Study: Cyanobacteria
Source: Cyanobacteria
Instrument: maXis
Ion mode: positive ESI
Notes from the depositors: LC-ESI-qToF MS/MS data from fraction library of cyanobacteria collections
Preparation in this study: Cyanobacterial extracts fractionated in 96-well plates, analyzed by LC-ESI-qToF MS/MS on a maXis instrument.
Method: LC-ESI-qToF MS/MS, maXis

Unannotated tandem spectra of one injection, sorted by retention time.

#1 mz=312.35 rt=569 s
ABUNDANT [>25%]: 312.33 | LESS ABUNDANT [5-25%]: 310.31 312.42 | LOW ABUNDANCE [<5%]: 203.49 312.22 141.13 309.36 185.16 232.89 272.69 267.15 136.02 173.68 220.79 235.13 226.95 174.94 312.27

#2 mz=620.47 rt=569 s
ABUNDANT [>25%]: 620.41 | LESS ABUNDANT [5-25%]: 522.59 600.45 297.20 243.15 487.86 262.92 618.33 309.17 226.95 532.90 420.90 350.89 620.49 158.96 617.94 243.94 285.15 354.84 555.33 305.17 482.84

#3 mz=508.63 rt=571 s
ABUNDANT [>25%]: 508.58 | LESS ABUNDANT [5-25%]: 158.96 160.26 460.16 396.76 119.09 125.13 253.14 465.15 467.81 484.28 171.01 362.93 469.33 323.48 483.32 505.34 226.95 437.18 439.78 499.66 308.90

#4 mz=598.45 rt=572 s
ABUNDANT [>25%]: 598.40 | LESS ABUNDANT [5-25%]: 226.95 587.40 595.93 430.91 596.43 362.93 574.40 267.18 | LOW ABUNDANCE [<5%]: 162.01 517.51 562.37 238.11 286.72 345.19 397.80 466.87 559.56 587.90 294.94 466.21 278.17

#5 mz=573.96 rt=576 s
ABUNDANT [>25%]: 254.65 333.19 394.90 344.23 268.02 565.42 574.22 369.89 571.47 573.87 366.81 385.22 567.41 565.91 265.79 226.95 469.35 347.79 375.20 504.35 507.14 573.91

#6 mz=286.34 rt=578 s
ABUNDANT [>25%]: 286.31 | LESS ABUNDANT [5-25%]: 284.30 | LOW ABUNDANCE [<5%]: 220.94 97.10 239.09 202.89 225.02 233.87 84.05 193.10 168.29 217.54 83.69 221.93 125.27 268.29 186.94 229.04 242.85

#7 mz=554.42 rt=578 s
ABUNDANT [>25%]: 554.37 | LESS ABUNDANT [5-25%]: 552.40 272.20 444.81 133.59 158.97 220.88 156.95 518.31 350.91 353.92 554.55 216.93 554.28 445.31 528.13 519.32 227.16 551.89 352.89 417.23 552.56

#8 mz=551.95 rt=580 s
ABUNDANT [>25%]: 380.79 543.38 551.83 550.37 417.73 158.88 221.15 548.94 200.95 446.83 125.38 352.90 550.29 549.44 549.83 420.18

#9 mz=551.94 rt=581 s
ABUNDANT [>25%]: 551.63 518.34 549.37 254.43 301.22 543.91 214.15 289.23 541.52 542.40 341.30 552.34 99.08 137.13 417.24 420.40 552.26 532.41 551.90

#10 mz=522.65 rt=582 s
ABUNDANT [>25%]: 522.60 | LOW ABUNDANCE [<5%]: 520.58 270.32 320.87 388.85 276.17 364.02 380.56 489.29 232.12 184.89 144.07 252.88 268.30 142.94 263.13 522.43 446.45 456.85 456.20 373.23 422.16

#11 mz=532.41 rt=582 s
ABUNDANT [>25%]: 532.36 | LESS ABUNDANT [5-25%]: 530.38 529.86 133.08 236.05 294.94 462.87 226.95 347.79 523.28 270.98 283.17 458.31 336.79 480.91 420.86 242.84 232.13 437.23 253.88 258.88 529.37

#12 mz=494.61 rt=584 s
ABUNDANT [>25%]: 494.57 | LESS ABUNDANT [5-25%]: 226.95 | LOW ABUNDANCE [<5%]: 288.92 492.55 270.32 284.22 271.32 59.82 494.82 292.96 400.22 199.12 242.28 414.07 359.32 141.16 158.96 494.95 121.48 219.17 368.39 220.93

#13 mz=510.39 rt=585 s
ABUNDANT [>25%]: 508.58 510.34 | LESS ABUNDANT [5-25%]: 510.57 507.15 243.17 453.31 508.30 510.69 309.33 510.62 489.81 499.06 507.52 398.39 508.37 133.08 410.48 188.10 442.86 308.89 510.09 221.14

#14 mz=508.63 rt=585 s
ABUNDANT [>25%]: 508.58 | LESS ABUNDANT [5-25%]: 226.95 256.29 254.14 117.09 437.36 411.48 508.44 158.96 298.16 373.21 426.14 443.12 429.29 284.81 216.93 361.26 242.29 371.16 505.00 306.89 329.24

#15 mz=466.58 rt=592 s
ABUNDANT [>25%]: 466.53 | LESS ABUNDANT [5-25%]: 466.32 466.82 | LOW ABUNDANCE [<5%]: 329.25 161.98 425.17 343.95 463.29 242.29 243.29 318.57 408.31 466.48 421.95 385.22 72.67 226.95 421.70 463.41 323.95 449.54 312.69

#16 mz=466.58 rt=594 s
ABUNDANT [>25%]: 466.53 | LESS ABUNDANT [5-25%]: 466.32 466.82 | LOW ABUNDANCE [<5%]: 466.41 330.24 320.92 436.02 141.02 187.24 296.87 398.18 365.27 464.32 420.93 453.53 226.95 463.29 243.19 401.17 325.64 329.23 400.24

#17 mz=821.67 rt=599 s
ABUNDANT [>25%]: 821.59 | LESS ABUNDANT [5-25%]: 226.95 430.91 330.25 494.56 817.96 362.93 687.54 821.72 523.59 226.99 447.91 683.17 240.92 556.83 595.36 486.85 641.81 518.81 421.28 461.85 484.88

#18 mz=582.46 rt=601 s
ABUNDANT [>25%]: 582.40 | LESS ABUNDANT [5-25%]: 226.95 321.86 430.91 272.19 158.97 210.02 566.43 450.98 273.20 | LOW ABUNDANCE [<5%]: 442.87 553.87 237.11 547.84 571.41 363.17 447.90 178.12 562.55 580.51 159.96 215.16

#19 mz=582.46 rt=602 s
ABUNDANT [>25%]: 582.40 | LESS ABUNDANT [5-25%]: 226.95 | LOW ABUNDANCE [<5%]: 308.89 579.92 308.48 430.91 252.87 215.15 539.07 176.94 386.35 580.65 580.43 410.14 582.80 117.09 379.91 345.90 579.48 579.63 173.16 311.93

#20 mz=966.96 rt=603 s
ABUNDANT [>25%]: 495.30 494.57 495.57 496.30 | LESS ABUNDANT [5-25%]: 226.95 496.57 288.92 497.31 493.55 296.95 158.96 227.96 966.88 | LOW ABUNDANCE [<5%]: 190.26 536.80 211.10 495.15 413.28 872.75 919.72 265.97 418.26

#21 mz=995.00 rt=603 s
ABUNDANT [>25%]: 522.60 523.60 | LESS ABUNDANT [5-25%]: 226.95 524.60 994.92 | LOW ABUNDANCE [<5%]: 379.91 890.37 242.93 872.10 362.92 524.84 424.90 583.50 520.58 457.84 923.45 589.80 319.18 495.30 720.89 444.55 327.88

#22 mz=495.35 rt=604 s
ABUNDANT [>25%]: 495.30 | LESS ABUNDANT [5-25%]: 495.57 | LOW ABUNDANCE [<5%]: 226.95 158.96 362.93 242.28 495.44 430.93 282.31 228.15 495.02 495.24

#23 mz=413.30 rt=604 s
ABUNDANT [>25%]: 413.26 | LESS ABUNDANT [5-25%]: 410.47 371.16 301.14 289.31 411.47 171.01 411.37 227.90 413.35 373.00 | LOW ABUNDANCE [<5%]: 371.23 343.23 411.31 318.27 335.83 127.11 413.18 410.19 372.17 264.39

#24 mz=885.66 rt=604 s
ABUNDANT [>25%]: 495.30 496.30 413.27 | LESS ABUNDANT [5-25%]: 410.47 494.56 497.30 414.27 226.95 885.62 885.57 362.92 | LOW ABUNDANCE [<5%]: 263.74 770.86 415.26 243.94 514.35 522.60 495.03 815.52 308.32 745.78 482.68

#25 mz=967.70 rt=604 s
ABUNDANT [>25%]: 494.56 495.30 495.57 | LESS ABUNDANT [5-25%]: 967.61 496.30 226.95 967.87 536.34 518.86 522.59 473.36 541.77 579.38 415.28 497.38 560.87 371.16 491.52 476.77 500.53 772.37 497.31

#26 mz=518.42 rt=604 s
ABUNDANT [>25%]: 451.37 473.32 361.19 270.31 515.35 249.08 418.27 | LESS ABUNDANT [5-25%]: 417.25 452.37 362.19 107.97 518.36 263.13 516.35 385.90 184.89 407.10 317.90 178.03 413.04 474.31 445.80

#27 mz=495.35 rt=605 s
ABUNDANT [>25%]: 495.30 495.57 | LESS ABUNDANT [5-25%]: 226.95 | LOW ABUNDANCE [<5%]: 492.55 430.91 242.28 495.48 288.92 128.61 435.25 468.15 452.48 423.61 347.19 493.33 429.34 226.83 418.99 493.23 493.53 310.07 357.27

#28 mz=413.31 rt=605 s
ABUNDANT [>25%]: 413.26 | LESS ABUNDANT [5-25%]: 411.48 410.47 393.37 371.17 301.14 332.57 413.09 111.11 109.10 396.44 189.02 354.68 143.78 413.48 308.95 214.87 302.15 346.92 | LOW ABUNDANCE [<5%]: 372.17 411.30

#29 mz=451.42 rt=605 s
ABUNDANT [>25%]: 451.38 | LESS ABUNDANT [5-25%]: 413.26 299.93 | LOW ABUNDANCE [<5%]: 336.83 296.20 306.90 106.43 227.95 381.30 415.44 228.25 241.35 190.98 385.19 449.35 384.96 413.32 409.15

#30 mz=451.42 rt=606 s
ABUNDANT [>25%]: 451.38 | LESS ABUNDANT [5-25%]: 413.26 | LOW ABUNDANCE [<5%]: 371.16 385.17 388.57 226.94 180.50 449.88 174.01 348.37 139.15 328.22 338.34 389.23 387.24 427.19 256.31 282.90 381.30 228.23 413.18 449.20

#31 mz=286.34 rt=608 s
ABUNDANT [>25%]: 284.29 286.31 | LESS ABUNDANT [5-25%]: 129.91 128.06 151.11 265.89 284.33 216.89 221.93 266.28 77.71 120.10 219.78 154.34 226.47 | LOW ABUNDANCE [<5%]: 77.19 220.94 268.31

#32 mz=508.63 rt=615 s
ABUNDANT [>25%]: 508.58 | LESS ABUNDANT [5-25%]: 271.32 178.13 442.16 499.34 412.21 226.68 334.82 397.71 508.31 270.31 273.13 371.17 405.79 420.27 505.33 297.31 343.13 251.70 275.76 277.13 308.89

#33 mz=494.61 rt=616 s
ABUNDANT [>25%]: 494.57 | LESS ABUNDANT [5-25%]: 226.95 | LOW ABUNDANCE [<5%]: 362.93 288.92 492.55 158.96 315.42 494.25 294.93 166.09 492.36 270.32 471.80 328.89 368.98 280.87 289.93 494.66 270.35 313.30 424.88 362.78

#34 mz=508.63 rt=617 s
ABUNDANT [>25%]: 508.58 | LESS ABUNDANT [5-25%]: 226.95 307.91 207.09 339.62 256.30 282.87 306.89 218.05 413.28 244.12 271.32 471.33 270.32 | LOW ABUNDANCE [<5%]: 264.89 459.40 370.03 451.80 185.89 294.94 371.17 506.56

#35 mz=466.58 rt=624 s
ABUNDANT [>25%]: 466.53 | LESS ABUNDANT [5-25%]: 466.32 464.53 242.29 252.73 329.23 351.10 466.19 158.97 335.84 193.35 128.95 387.24 312.36 443.61 | LOW ABUNDANCE [<5%]: 243.94 461.24 352.81 430.92 466.82 271.32 336.03

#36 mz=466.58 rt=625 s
ABUNDANT [>25%]: 466.53 | LESS ABUNDANT [5-25%]: 226.95 466.32 288.50 456.84 466.62 184.88 194.94 281.09 247.44 329.13 252.88 354.81 422.29 464.42 463.34 158.96 215.25 252.95 308.56 328.90 463.78

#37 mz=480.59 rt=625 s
ABUNDANT [>25%]: 480.55 | LESS ABUNDANT [5-25%]: 305.00 256.27 480.77 74.21 256.31 441.31 229.27 184.89 439.05 446.28 469.91 382.19 238.16 341.87 342.99 371.15 267.13 317.21 480.50 | LOW ABUNDANCE [<5%]: 478.51

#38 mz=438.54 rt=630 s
ABUNDANT [>25%]: 438.50 | LESS ABUNDANT [5-25%]: 371.17 340.36 301.17 438.28 372.17 350.69 240.98 306.88 341.18 226.95 302.21 321.87 435.23 436.44 362.34 438.88

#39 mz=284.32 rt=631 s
ABUNDANT [>25%]: 284.29 | LOW ABUNDANCE [<5%]: 221.90 277.21 179.99 256.80 189.80 241.12 146.47 266.29 69.02 153.97 197.91 228.90 158.97 284.51 127.14

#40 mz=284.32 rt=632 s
ABUNDANT [>25%]: 284.29 | LOW ABUNDANCE [<5%]: 284.25 136.86 188.04 79.51 267.29 84.95 69.79 143.07 282.28 268.30 92.84 190.22 111.12 142.25 101.39 280.46 245.87 278.79 284.16 243.14 266.29

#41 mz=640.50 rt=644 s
ABUNDANT [>25%]: 640.44 | LESS ABUNDANT [5-25%]: 226.95 637.96 | LOW ABUNDANCE [<5%]: 185.64 360.34 544.63 243.94 386.54 409.20 263.14 200.95 425.14 375.89 611.41 640.62 158.96 332.24 606.89 629.97 301.22 503.83 579.87

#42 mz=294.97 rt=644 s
ABUNDANT [>25%]: 158.96 226.95 | LESS ABUNDANT [5-25%]: 293.24 295.13 159.97 105.17 293.15 295.23 160.97 229.71 292.22 160.14

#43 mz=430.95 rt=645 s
ABUNDANT [>25%]: 226.95 | LESS ABUNDANT [5-25%]: 158.96 227.95 362.92 100.90 415.25 429.19 431.27 227.30 311.29 320.86 431.18 207.14 428.30 429.32 204.61 264.16 429.25 159.92 | LOW ABUNDANCE [<5%]: 184.88 429.08

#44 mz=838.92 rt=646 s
ABUNDANT [>25%]: 226.95 566.88 702.86 430.91 | LESS ABUNDANT [5-25%]: 634.87 158.96 294.95 362.93 150.10 636.88 770.84 127.72 163.00 441.29 838.59 464.88 200.96 432.91 198.55 254.90 836.79 838.84

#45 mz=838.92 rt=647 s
ABUNDANT [>25%]: 226.95 566.89 430.91 702.86 158.96 498.90 362.92 | LESS ABUNDANT [5-25%]: 227.95 294.94 634.87 128.60 465.24 770.86 431.03 498.83 422.89 745.76 200.95 699.97 295.41 563.83 480.54

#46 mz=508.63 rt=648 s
ABUNDANT [>25%]: 508.58 | LESS ABUNDANT [5-25%]: 226.95 184.89 371.16 451.79 506.57 508.33 | LOW ABUNDANCE [<5%]: 270.32 286.07 271.31 440.17 441.30 306.90 476.28 309.20 323.88 268.30 362.93 240.90 310.23 256.30 419.16

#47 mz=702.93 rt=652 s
ABUNDANT [>25%]: 430.91 226.95 158.96 362.93 498.90 566.89 | LESS ABUNDANT [5-25%]: 227.96 431.55 129.05 634.88 701.40 702.87 430.00 559.57 565.13 226.82 363.93 699.50 386.56 669.46 133.06 284.81

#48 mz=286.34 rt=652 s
ABUNDANT [>25%]: 286.31 284.29 | LESS ABUNDANT [5-25%]: 111.33 286.13 109.10 217.11 238.24 284.23 204.86 219.93 191.45 281.67 286.18

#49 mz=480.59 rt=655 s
ABUNDANT [>25%]: 480.55 | LESS ABUNDANT [5-25%]: 441.29 107.96 268.31 226.95 242.28 388.86 228.23 413.22 480.85 447.06 213.55 480.94 | LOW ABUNDANCE [<5%]: 411.11 442.34 226.25 244.06 270.31 413.27 464.45 442.29

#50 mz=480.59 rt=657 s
ABUNDANT [>25%]: 480.55 | LESS ABUNDANT [5-25%]: 217.13 226.95 441.29 436.51 456.84 480.64 | LOW ABUNDANCE [<5%]: 270.31 478.66 452.48 372.20 367.80 477.33 344.63 477.10 158.96 275.10 476.74 412.20 465.47

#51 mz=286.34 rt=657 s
ABUNDANT [>25%]: 286.31 | LESS ABUNDANT [5-25%]: 284.29 161.77 269.30 284.33 146.12 246.97 187.20 174.86

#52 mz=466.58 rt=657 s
ABUNDANT [>25%]: 466.53 | LESS ABUNDANT [5-25%]: 464.52 466.32 466.82 362.92 243.29 379.13 206.38 226.95 431.34 352.81 242.33 252.88 466.21 122.10 200.09 357.15

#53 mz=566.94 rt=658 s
ABUNDANT [>25%]: 362.93 226.95 430.91 158.96 | LESS ABUNDANT [5-25%]: 294.94 431.92 227.95 566.59 498.90 564.60 489.91 116.60 124.76 296.33 81.58 566.61 | LOW ABUNDANCE [<5%]: 227.02 146.12 476.97 85.06 532.37 129.67

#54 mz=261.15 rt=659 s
ABUNDANT [>25%]: 261.13 | LESS ABUNDANT [5-25%]: 259.29 132.41 261.03 78.55 216.64 233.17 259.11 178.98 252.88 79.78 226.27 112.09 243.89 180.98 163.62 261.00 219.58 | LOW ABUNDANCE [<5%]: 189.98

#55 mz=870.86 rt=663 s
ABUNDANT [>25%]: 226.95 498.90 | LESS ABUNDANT [5-25%]: 430.91 702.89 566.88 158.96 666.89 755.76 128.95 243.94 351.24 362.92 867.58 216.47 718.66 412.92 667.43 540.88 531.88 731.84 242.92 667.82

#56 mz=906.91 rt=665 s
ABUNDANT [>25%]: 226.95 362.92 770.85 634.88 | LESS ABUNDANT [5-25%]: 566.89 430.92 158.96 362.99 242.95 635.88 702.88 406.28 420.95 227.96 235.13 500.93 838.83 903.93 399.18 508.58 106.95 160.94

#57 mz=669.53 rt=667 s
ABUNDANT [>25%]: 669.46 | LESS ABUNDANT [5-25%]: 430.91 226.95 362.92 | LOW ABUNDANCE [<5%]: 158.96 173.15 669.59 566.89 498.91 214.15 634.88 669.64 235.13 242.93 363.98 578.53 665.64 391.14 457.36 667.78 226.87 301.22

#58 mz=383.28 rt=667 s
ABUNDANT [>25%]: 342.22 344.22 343.22 | LESS ABUNDANT [5-25%]: 315.21 345.22 273.16 175.05 383.27 161.03 258.12 317.21 231.11 305.66 184.89 187.06 284.10 219.10 130.96 71.73 124.96 | LOW ABUNDANCE [<5%]: 215.08 341.84

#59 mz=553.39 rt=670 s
ABUNDANT [>25%]: 497.28 498.28 | LESS ABUNDANT [5-25%]: 441.22 553.38 551.34 550.61 499.28 553.60 553.34 442.21 515.29 | LOW ABUNDANCE [<5%]: 362.92 312.73 358.26 312.29 371.23 240.27 309.12 364.80 184.89 497.99 506.59

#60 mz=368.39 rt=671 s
ABUNDANT [>25%]: 368.35 282.31 326.34 | LESS ABUNDANT [5-25%]: 283.32 327.34 308.33 368.42 313.34 333.73 200.98 312.33 | LOW ABUNDANCE [<5%]: 136.96 301.21 144.10 282.28 299.05 143.19 158.97 284.29 209.40 309.33 329.35

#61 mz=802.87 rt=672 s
ABUNDANT [>25%]: 226.95 430.91 | LESS ABUNDANT [5-25%]: 362.93 566.88 498.90 158.97 530.87 802.57 800.72 802.67 329.25 721.78 666.44 522.58 494.30 735.55 362.84 549.47 607.24 799.58 431.93 438.50

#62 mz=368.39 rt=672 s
ABUNDANT [>25%]: 368.35 282.31 326.34 | LESS ABUNDANT [5-25%]: 283.32 327.34 284.32 308.33 368.42 312.32 | LOW ABUNDANCE [<5%]: 366.33 252.88 324.33 326.39 360.80 328.34 292.12 184.89 199.08 204.10 346.43 229.57 149.09

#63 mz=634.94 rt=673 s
ABUNDANT [>25%]: 226.95 362.92 430.91 | LESS ABUNDANT [5-25%]: 158.96 633.42 294.94 498.90 566.88 354.38 127.75 631.45 634.59 431.91 364.93 482.60 634.75 633.12 159.32 431.71 499.90 632.62 372.16
